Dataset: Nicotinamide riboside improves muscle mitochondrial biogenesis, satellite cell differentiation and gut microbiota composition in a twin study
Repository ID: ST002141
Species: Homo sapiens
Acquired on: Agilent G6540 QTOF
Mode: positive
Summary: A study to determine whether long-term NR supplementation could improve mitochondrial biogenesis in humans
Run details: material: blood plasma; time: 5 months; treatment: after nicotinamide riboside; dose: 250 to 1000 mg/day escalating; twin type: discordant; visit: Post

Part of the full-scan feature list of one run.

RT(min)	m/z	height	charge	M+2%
5.32	559.517	6.0e2	-	-
5.32	446.134	5.6e2	-	-
5.32	375.099	4.6e2	-	-
5.34	359.124	2.0e3	1	-
5.34	123.045	1.7e3	-	-
5.34	416.147	1.3e3	-	-
5.34	528.199	5.7e2	-	-
5.34	432.119	5.0e2	-	-
5.34	403.147	4.8e2	-	-
5.34	295.211	4.8e2	-	-
5.34	362.020	4.7e2	-	-
5.34	333.299	4.7e2	-	-
5.34	457.162	4.6e2	-	-
5.34	407.077	4.2e2	-	-
5.35	119.050	9.2e2	-	-
5.35	114.055	7.2e2	-	-
5.35	414.267	6.6e2	-	-
5.35	227.154	4.7e2	-	-
5.35	223.116	4.2e2	-	-
5.35	600.239	3.8e2	-	-
5.36	250.178	1.0e3	-	-
5.36	79.989	8.2e2	-	-
5.36	239.148	7.7e2	-	-
5.36	472.171	5.0e2	-	-
5.36	497.423	4.5e2	-	-
5.37	376.300	9.8e2	-	-
5.37	206.066	4.7e2	-	-
5.38	251.184	7.1e2	-	-
5.38	243.287	6.3e2	-	-
5.38	289.070	5.4e2	-	-
5.38	360.124	4.0e2	-	-
5.38	388.352	3.9e2	-	-
5.38	217.105	3.8e2	-	-
5.39	276.144	2.2e3	-	-
5.39	220.030	1.7e3	-	-
5.39	413.266	1.7e3	1	-
5.39	80.948	1.7e3	-	-
5.39	211.072	7.8e2	-	-
5.40	663.456	4.8e2	-	-
5.40	206.060	4.0e2	-	-
5.40	865.497	4.0e2	-	-
5.40	226.188	3.8e2	-	-
5.41	386.124	1.4e3	-	-
5.41	65.019	6.2e2	-	-
5.41	407.334	6.0e2	-	-
5.41	143.081	4.0e2	-	-
5.42	450.319	7.7e2	-	-
5.42	309.228	4.3e2	-	-
5.42	187.079	4.1e2	-	-
5.42	121.974	3.9e2	-	-
5.43	600.466	7.1e2	-	-
5.43	295.210	5.2e2	-	-
5.43	265.022	5.0e2	-	-
5.43	212.174	4.5e2	-	-
5.43	111.055	3.9e2	-	-
5.43	242.223	3.8e2	-	-
5.44	241.129	1.5e3	-	-
5.44	406.330	9.4e2	-	-
5.44	394.165	5.7e2	-	-
5.44	148.096	5.1e2	-	-
5.45	685.436	1.1e3	-	-
5.45	210.161	4.7e2	-	-
5.45	412.089	4.5e2	-	-
5.45	85.028	3.9e2	-	-
5.46	412.084	6.0e2	-	-
5.46	408.179	5.6e2	-	-
5.46	429.058	3.9e2	-	-
5.47	221.026	2.2e3	-	-
5.47	266.223	5.2e2	-	-
5.47	224.095	5.0e2	-	-
5.47	569.379	4.0e2	-	-
5.48	188.103	1.4e3	-	-
5.48	82.944	5.7e2	-	-
5.48	145.049	4.7e2	-	-
5.48	310.130	4.7e2	-	-
5.48	584.477	4.1e2	-	-
5.48	155.118	3.9e2	-	-
5.49	152.071	1.1e3	-	-
5.49	168.123	1.0e3	-	-
5.49	390.105	6.6e2	-	-
5.49	190.108	4.8e2	-	-
5.49	275.011	4.1e2	-	-
5.49	198.158	3.9e2	-	-
5.50	145.097	2.0e3	-	-
5.50	375.136	8.9e2	-	-
5.50	199.104	7.4e2	-	-
5.50	599.235	6.3e2	-	-
5.50	155.082	6.2e2	-	-
5.50	377.322	5.0e2	-	-
5.50	114.065	4.9e2	-	-
5.50	388.356	4.1e2	-	-
5.51	501.199	2.1e3	1	-
5.51	266.173	1.1e3	-	-
5.51	222.113	1.0e3	-	-
5.51	237.233	7.1e2	-	-
5.51	105.073	6.9e2	-	-
5.51	209.138	5.6e2	-	-
5.51	289.073	3.8e2	-	-
5.52	180.087	2.1e3	-	-
5.52	391.102	1.8e3	-	-
5.52	358.307	6.6e2	-	-
5.53	361.327	2.0e3	-	-
5.53	413.084	1.9e3	-	-
5.53	226.159	8.3e2	-	-
5.53	228.198	7.8e2	-	-
5.53	483.407	7.4e2	-	-
5.53	163.060	6.7e2	-	-
5.53	330.098	6.0e2	-	-
5.53	145.985	5.0e2	-	-
5.53	123.055	4.5e2	-	-
5.53	474.187	4.3e2	-	-
5.54	161.092	1.3e3	-	-
5.54	334.137	8.6e2	-	-
5.54	663.448	4.9e2	-	-
5.55	151.096	1.8e3	-	-
5.55	174.124	4.7e2	-	-
5.56	223.154	8.4e2	-	-
5.57	316.320	4.3e2	-	-
5.58	90.935	6.0e2	-	-
5.58	679.509	4.4e2	-	-
5.59	295.000	2.1e3	-	-
5.59	187.057	6.9e2	-	-
5.59	432.120	5.6e2	-	-
5.59	203.103	4.9e2	-	-
5.59	272.232	4.7e2	-	-
5.59	189.088	4.3e2	-	-
5.59	628.498	4.3e2	-	-
5.60	398.032	2.0e3	-	-
5.60	316.982	1.8e3	-	-
5.60	148.003	1.7e3	-	-
5.60	441.996	1.5e3	-	-
5.60	463.978	1.2e3	-	-
5.60	199.128	1.1e3	-	-
5.60	187.060	6.6e2	-	-
5.60	114.055	6.1e2	-	-
5.60	670.044	5.9e2	-	-
5.60	557.444	4.2e2	-	-
5.61	277.090	2.1e3	-	-
5.61	212.103	1.5e3	-	-
5.61	237.170	6.7e2	-	-
5.61	160.096	6.3e2	-	-
5.61	185.959	5.8e2	-	-
5.61	784.524	5.5e2	-	-
5.61	336.311	5.1e2	-	-
5.61	195.184	4.3e2	-	-
5.62	129.102	7.6e2	-	-
5.62	383.390	4.8e2	-	-
5.64	139.050	6.1e2	-	-
5.64	169.062	5.6e2	-	-
5.66	105.042	1.3e3	-	-
5.66	685.435	5.5e2	-	-
5.67	199.130	1.8e3	-	-
5.67	294.939	1.7e3	-	-
5.67	90.977	1.6e3	-	-
5.67	163.116	1.5e3	-	-
5.67	362.927	1.3e3	-	-
5.67	144.063	1.2e3	-	-
5.67	360.321	1.0e3	-	-
5.67	173.080	8.9e2	-	-
5.67	125.031	5.4e2	-	-
5.67	559.519	5.0e2	-	-
5.68	157.170	1.5e3	-	-
5.68	158.964	1.4e3	-	-
5.68	203.057	9.6e2	-	-
5.68	250.179	8.2e2	-	-
5.68	216.923	7.1e2	-	-
5.68	212.143	6.6e2	-	-
5.68	361.021	6.5e2	-	-
5.68	189.123	5.7e2	-	-
5.68	391.338	3.9e2	-	-
5.69	90.055	1.4e3	-	-
5.69	132.102	1.3e3	-	-
5.69	127.051	5.8e2	-	-
5.70	134.966	6.9e2	-	-
5.70	501.198	4.8e2	-	-
5.71	231.145	1.8e3	-	-
5.71	615.486	4.5e2	-	-
5.71	256.176	4.3e2	-	-
5.72	784.527	7.8e2	1	-
5.72	272.234	4.6e2	-	-
5.72	227.155	4.6e2	-	-
5.72	156.113	4.5e2	-	-
5.72	220.137	4.5e2	-	-
5.73	350.326	1.3e3	-	-
5.73	56.049	1.3e3	-	-
5.73	317.057	9.7e2	-	-
5.73	219.135	9.5e2	-	-
5.73	383.397	7.0e2	-	-
5.73	377.327	6.4e2	-	-
5.73	339.037	6.4e2	-	-
5.73	226.163	5.4e2	-	-
5.73	57.033	4.1e2	-	-
5.74	105.073	7.5e2	-	-
5.74	392.291	5.3e2	-	-
5.74	428.383	4.4e2	-	-
5.74	460.111	4.3e2	-	-
5.75	453.397	5.1e2	-	-
5.75	644.494	5.1e2	-	-
5.75	145.075	4.4e2	-	-
5.75	195.187	4.3e2	-	-
5.75	309.228	3.8e2	-	-
5.76	239.148	8.5e2	-	-
5.76	173.078	4.2e2	-	-
5.77	148.097	8.1e2	-	-
5.77	428.339	6.4e2	-	-
5.77	266.221	6.1e2	-	-
5.77	339.041	4.2e2	-	-
5.78	114.065	7.9e2	-	-
5.78	237.170	6.3e2	-	-
5.78	249.156	5.1e2	-	-
5.78	628.497	4.7e2	-	-
5.78	208.169	4.5e2	-	-
5.79	259.093	1.2e3	-	-
5.79	159.113	1.1e3	-	-
5.79	223.217	4.1e2	-	-
5.79	497.425	3.8e2	-	-
5.80	364.342	1.2e3	-	-
5.80	285.301	4.4e2	-	-
5.82	134.081	1.4e3	-	-
5.82	276.195	6.4e2	-	-
5.82	541.449	4.3e2	-	-
5.83	570.457	1.2e3	-	-
5.84	435.323	9.1e2	-	-
5.84	112.039	4.1e2	-	-
5.85	198.128	2.3e3	-	-
5.85	180.087	1.2e3	-	-
5.85	150.113	8.6e2	-	-
5.85	395.356	8.0e2	-	-
5.85	406.105	7.0e2	-	-
5.85	428.385	6.7e2	-	-
5.85	453.392	5.0e2	-	-
5.85	105.074	4.1e2	-	-
5.85	111.092	3.9e2	-	-
5.86	86.060	2.3e3	-	-
5.86	427.389	1.1e3	-	-
5.86	161.091	1.0e3	-	-
5.86	138.058	1.0e3	-	-
5.86	394.166	8.0e2	-	-
5.86	752.501	7.3e2	-	-
5.86	600.469	7.0e2	-	-
5.87	114.056	9.9e2	-	-
5.87	165.112	7.5e2	-	-
5.87	199.131	7.1e2	-	-
5.87	162.077	4.5e2	-	-
5.88	571.461	5.6e2	-	-
5.88	413.265	5.4e2	-	-
5.88	336.321	5.1e2	-	-
5.88	90.935	4.8e2	-	-
5.90	439.381	8.6e2	-	-
5.90	203.064	5.2e2	-	-
5.90	339.039	5.1e2	-	-
5.90	188.103	4.3e2	-	-
5.91	173.030	1.4e3	-	-
5.91	151.048	1.2e3	-	-
5.91	791.513	7.1e2	-	-
5.91	257.125	5.3e2	-	-
5.92	140.042	1.5e3	-	-
5.92	212.146	9.0e2	-	-
5.92	227.174	8.7e2	-	-
5.92	143.117	7.5e2	-	-
5.92	383.398	6.7e2	-	-
5.92	195.186	6.2e2	-	-
5.92	572.237	5.1e2	-	-
5.92	157.134	4.2e2	-	-
5.93	247.093	1.1e3	-	-
5.93	210.161	5.6e2	-	-
5.93	227.153	5.4e2	-	-
5.94	187.056	5.0e2	-	-
5.94	145.985	4.0e2	-	-
5.94	223.992	4.0e2	-	-
5.95	261.145	8.4e2	-	-
5.95	708.500	6.3e2	-	-
5.95	148.096	5.5e2	-	-
5.96	148.112	3.9e2	-	-
5.97	378.324	5.3e2	-	-
5.97	541.452	4.7e2	-	-
5.98	176.102	8.1e2	-	-
5.98	336.310	5.6e2	-	-
5.98	229.198	5.6e2	-	-
5.98	142.948	4.2e2	-	-
5.98	469.389	4.1e2	-	-
6.00	164.029	2.3e3	-	-
6.00	171.077	1.7e3	-	-
6.00	173.091	9.1e2	-	-
6.00	180.086	7.0e2	-	-
6.00	316.322	6.0e2	-	-
6.00	189.087	6.0e2	-	-
6.00	438.198	5.3e2	-	-
6.01	383.392	6.6e2	-	-
6.01	628.500	5.0e2	-	-
6.01	497.421	4.4e2	-	-
6.01	131.162	4.1e2	-	-
6.01	409.371	4.0e2	-	-
6.01	212.172	4.0e2	-	-
6.01	322.282	3.9e2	-	-
6.02	189.123	8.9e2	-	-
6.02	197.088	6.4e2	-	-
6.02	162.076	4.4e2	-	-
6.02	237.233	4.3e2	-	-
6.02	702.531	4.0e2	-	-
6.03	187.108	1.2e3	-	-
6.03	212.144	8.5e2	-	-
6.03	123.055	5.4e2	-	-
6.04	384.347	9.4e2	-	-
6.04	295.129	8.7e2	-	-
6.04	203.113	7.4e2	-	-
6.04	322.286	5.6e2	-	-
6.04	155.080	5.6e2	-	-
6.04	146.081	5.3e2	-	-
6.04	707.490	5.2e2	-	-
6.05	90.935	4.6e2	-	-
6.06	310.311	1.7e3	-	-
6.06	184.072	9.0e2	-	-
6.06	436.341	6.5e2	-	-
6.07	282.279	4.1e2	-	-
6.08	308.294	9.8e2	-	-
6.08	262.130	8.3e2	-	-
6.08	103.050	6.1e2	-	-
6.08	114.091	5.8e2	-	-
6.08	312.326	4.1e2	-	-
6.08	256.175	3.9e2	-	-
6.09	141.066	5.0e2	-	-
6.09	88.076	4.9e2	-	-
6.10	198.160	1.1e3	-	-
6.11	161.129	7.3e2	-	-
6.11	216.970	5.6e2	-	-
6.11	203.063	5.6e2	-	-
6.11	111.055	3.8e2	-	-
6.12	367.150	1.6e3	-	-
6.12	382.379	1.5e3	-	-
6.12	158.964	8.1e2	-	-
6.12	161.093	4.2e2	-	-
6.12	262.253	4.0e2	-	-
6.13	226.159	9.8e2	-	-
6.13	336.318	5.9e2	-	-
6.13	141.959	4.9e2	-	-
6.14	244.191	9.7e2	-	-
6.14	537.535	9.3e2	-	-
6.14	227.173	8.9e2	-	-
6.15	125.107	1.8e3	-	-
6.15	363.311	5.4e2	-	-
6.15	361.020	4.0e2	-	-
6.16	266.222	6.6e2	-	-
6.16	152.037	5.1e2	-	-
6.16	675.677	4.0e2	-	-
6.17	105.042	5.2e2	-	-
6.18	394.164	9.1e2	-	-
6.18	223.989	6.3e2	-	-
6.18	272.234	5.8e2	-	-
6.18	80.947	3.8e2	-	-
6.19	284.295	1.7e3	-	-
6.19	150.114	6.2e2	-	-
6.19	145.074	4.3e2	-	-
6.20	383.399	1.4e3	1	-
6.21	119.089	1.2e3	-	-
6.21	208.137	4.3e2	-	-
6.22	300.109	1.3e3	-	-
6.22	199.130	1.0e3	-	-
6.22	336.323	6.1e2	-	-
6.22	557.446	4.1e2	-	-
6.22	229.200	4.0e2	-	-
6.23	157.133	5.5e2	-	-
6.23	453.397	5.3e2	-	-
6.24	663.454	1.2e3	1	-
6.24	180.087	6.9e2	-	-
6.24	279.161	5.1e2	-	-
6.24	226.179	4.8e2	-	-
6.24	513.418	4.3e2	-	-
6.24	152.117	3.8e2	-	-
6.25	122.054	9.5e2	-	-
6.25	125.986	5.7e2	-	-
6.25	311.313	5.2e2	-	-
6.25	679.511	5.0e2	-	-
6.26	162.076	1.3e3	-	-
6.26	167.012	6.8e2	-	-
6.26	149.023	5.8e2	-	-
6.26	428.338	4.9e2	-	-
6.26	300.202	4.4e2	-	-
6.27	227.175	8.8e2	-	-
6.27	336.315	6.7e2	-	-
6.29	644.493	4.7e2	-	-
6.30	369.047	1.1e3	-	-
6.30	264.120	9.0e2	-	-
6.30	212.174	3.8e2	-	-
6.31	159.150	2.3e3	-	-
6.31	478.038	2.2e3	1	-
6.31	477.162	2.0e3	-	-
6.31	347.064	1.8e3	-	-
6.31	152.032	1.7e3	-	-
6.31	488.132	1.5e3	-	-
6.31	331.093	1.2e3	-	-
6.31	337.110	1.2e3	-	-
6.31	578.102	1.1e3	-	-
6.31	809.521	1.1e3	1	-
6.31	129.066	1.1e3	-	-
6.31	510.115	9.4e2	-	-
6.31	346.059	9.2e2	-	-
6.31	493.132	7.9e2	-	-
6.31	609.191	7.2e2	-	-
6.31	499.142	7.2e2	-	-
